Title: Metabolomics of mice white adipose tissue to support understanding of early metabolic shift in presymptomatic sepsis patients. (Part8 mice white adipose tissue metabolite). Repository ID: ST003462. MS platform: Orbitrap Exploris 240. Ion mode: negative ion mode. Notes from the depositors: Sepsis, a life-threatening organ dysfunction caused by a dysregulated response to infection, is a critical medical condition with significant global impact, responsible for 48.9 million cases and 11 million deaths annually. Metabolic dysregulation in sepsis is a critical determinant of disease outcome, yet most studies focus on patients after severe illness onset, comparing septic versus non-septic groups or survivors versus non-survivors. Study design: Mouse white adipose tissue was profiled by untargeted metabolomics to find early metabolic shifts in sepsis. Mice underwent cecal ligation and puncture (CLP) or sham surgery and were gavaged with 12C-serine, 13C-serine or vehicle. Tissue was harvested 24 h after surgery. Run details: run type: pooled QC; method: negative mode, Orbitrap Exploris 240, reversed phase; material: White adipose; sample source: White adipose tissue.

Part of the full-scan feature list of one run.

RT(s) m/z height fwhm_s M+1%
347 258.146 2.9e5 3 -
347 332.096 2.9e5 3 -
347 317.020 2.3e5 3 -
347 344.965 2.1e5 3 -
348 68.996 7.3e5 5 -
348 102.949 3.5e5 10 -
351 167.928 2.1e5 100 -
351 235.926 1.6e6 101 5
351 201.124 7.6e5 3 10
353 102.949 3.8e5 3 -
353 231.135 3.3e5 3 -
353 229.874 3.0e5 77 -
355 68.996 7.6e5 6 -
355 239.903 2.1e5 85 -
357 172.991 2.2e6 4 7
358 125.873 9.6e5 34 -
359 259.130 5.8e5 3 10
360 868.413 2.5e5 3 88
362 582.191 2.6e5 3 30
364 251.104 2.5e5 3 15
365 703.833 4.1e5 3 80
365 126.881 3.4e5 5 5
367 212.002 4.3e5 3 8
367 229.156 3.3e5 5 16
367 160.842 5.6e5 75 -
371 126.881 3.7e5 17 -
371 235.109 4.3e5 3 -
372 265.119 3.7e5 3 -
374 128.878 2.5e5 76 -
375 162.839 5.5e5 75 3
375 293.114 3.7e5 3 -
378 311.943 9.6e5 3 15
378 301.914 8.9e5 3 11
378 291.885 3.4e5 3 -
378 293.882 2.3e5 4 -
379 229.156 1.6e6 3 12
379 374.078 4.1e5 3 14
379 102.949 3.4e5 20 -
379 364.049 3.2e5 3 -
382 206.973 8.6e5 93 -
382 170.871 3.4e5 88 -
382 183.848 2.5e5 66 -
382 172.868 2.3e5 87 -
385 391.116 1.4e6 3 14
385 277.123 8.6e5 3 13
385 313.100 4.9e5 3 -
385 340.118 3.8e5 3 13
385 366.011 3.3e5 3 -
387 293.151 4.7e5 3 16
387 68.996 1.2e6 32 -
388 136.910 3.9e5 102 -
388 126.881 3.3e5 7 -
390 261.128 3.0e5 3 -
391 230.997 1.4e6 3 9
391 263.140 1.3e6 3 15
391 408.063 3.2e5 3 -
391 398.034 2.4e5 3 -
394 68.996 1.1e6 7 -
395 327.135 2.2e5 2 -
396 243.171 7.5e5 3 13
396 211.918 4.0e5 100 -
396 100.934 3.5e5 8 -
396 187.007 3.1e5 3 -
396 388.094 2.5e5 3 -
398 126.881 3.2e5 33 -
402 243.171 4.8e5 3 -
406 277.156 5.5e5 3 -
409 328.224 2.6e5 3 -
410 68.996 1.3e6 17 -
410 186.114 6.2e5 3 7
410 100.934 3.6e5 11 -
411 277.156 9.0e5 3 15
411 422.078 2.3e5 3 22
414 289.141 2.3e5 3 -
416 348.193 6.6e5 3 17
416 100.934 4.7e5 5 -
417 68.996 1.3e6 6 -
420 171.066 4.7e5 3 8
420 342.240 3.3e5 3 20
421 68.996 1.3e6 7 1
421 173.082 5.9e5 3 9
421 244.985 3.1e5 4 -
426 100.934 1.1e6 6 -
426 227.093 3.0e5 3 -
427 261.134 3.0e5 3 -
430 68.996 1.4e6 7 -
431 239.093 3.0e5 3 18
432 100.934 7.3e5 10 -
434 298.943 8.0e6 3 4
434 138.020 1.0e6 3 7
434 211.098 3.0e5 5 11
435 611.414 3.2e5 3 32
436 309.963 7.4e5 3 16
436 299.935 3.5e5 3 -
437 187.098 4.7e6 3 10
437 223.028 2.6e6 3 -
437 241.039 1.0e6 3 -
437 225.025 2.9e5 3 -
438 339.956 5.9e5 3 18
438 224.027 3.4e5 3 11
439 171.103 9.6e5 3 9
442 214.145 2.2e5 3 -
442 299.027 3.8e5 3 -
443 412.207 1.3e6 3 18
443 361.209 1.0e6 3 14
443 344.219 9.3e5 3 16
443 298.214 5.7e5 3 15
443 334.190 4.9e5 3 18
443 253.192 3.6e5 3 -
443 236.096 2.7e5 3 -
444 223.028 1.9e6 3 -
444 385.961 1.0e6 3 21
444 241.039 4.8e5 3 -
444 375.933 3.0e5 3 19
444 224.027 2.5e5 3 -
445 68.996 1.3e6 12 2
446 100.934 1.1e6 12 -
446 309.102 3.7e5 3 14
450 201.113 4.2e5 3 -
453 228.160 2.7e5 3 -
455 250.976 3.4e5 3 -
456 100.934 1.1e6 11 -
458 309.101 2.3e5 3 -
459 68.996 1.5e6 15 -
461 215.129 2.9e5 3 -
463 242.176 1.9e6 3 14
464 413.975 2.7e6 3 28
464 297.047 1.1e6 3 -
464 403.946 6.5e5 3 33
464 298.047 2.2e5 3 -
465 112.986 3.6e6 161 -
465 100.934 1.4e6 7 -
467 459.980 4.5e5 3 -
469 532.039 5.4e5 2 -
469 363.924 3.1e5 3 -
469 365.922 2.3e5 3 -
470 383.982 1.1e7 3 25
470 373.953 4.7e6 3 21
470 396.960 1.1e6 3 23
470 381.987 6.5e5 3 17
470 451.970 4.1e5 3 28
470 371.958 3.0e5 3 -
470 370.003 2.7e5 3 -
470 427.989 2.4e5 3 -
470 355.029 2.3e5 3 -
470 447.980 2.1e5 3 -
471 68.996 1.3e6 3 -
473 68.996 1.3e6 5 -
474 488.238 3.1e5 3 25
476 100.934 1.6e6 12 -
476 394.889 4.7e5 88 -
477 258.916 4.0e5 86 -
478 293.176 6.0e5 3 18
478 428.070 2.7e5 3 -
479 338.859 2.7e5 91 -
480 207.139 1.0e6 3 15
481 239.129 3.1e5 3 -
482 100.934 8.5e5 5 -
482 473.996 3.3e5 7 29
482 331.249 2.6e5 3 -
482 618.764 2.3e5 85 -
483 429.988 4.2e5 3 23
483 419.959 3.3e5 3 -
484 68.996 1.3e6 31 -
486 100.934 1.5e6 5 -
486 390.044 3.3e5 3 -
486 380.015 3.1e5 3 -
487 145.931 1.9e6 39 -
487 346.054 2.8e5 4 -
487 336.025 2.2e5 3 -
488 180.900 5.1e5 91 -
490 326.830 3.4e5 85 -
493 326.903 4.5e5 87 -
494 100.934 8.8e5 7 -
494 194.082 3.2e5 3 -
497 458.001 4.5e6 3 32
497 447.972 1.7e6 3 34
497 470.979 4.0e5 3 33
497 203.906 3.2e5 80 -
497 193.877 3.0e5 72 -
497 456.006 2.9e5 3 34
497 525.989 2.1e5 3 40
497 100.934 7.0e5 2 -
497 472.834 5.5e5 85 -
497 149.887 2.4e5 61 -
499 248.904 2.8e5 57 -
500 540.822 2.4e5 89 -
501 234.924 4.6e5 57 -
501 135.902 2.3e6 57 3
501 225.897 2.1e6 57 4
501 100.934 1.6e6 35 -
501 211.918 1.2e6 57 4
501 129.936 7.7e5 74 -
501 167.928 7.0e5 57 -
501 144.923 5.8e5 69 -
501 173.926 3.9e5 70 -
501 148.879 3.8e5 57 -
501 205.840 3.1e5 55 -
501 207.837 3.0e5 56 -
501 85.947 2.5e5 70 -
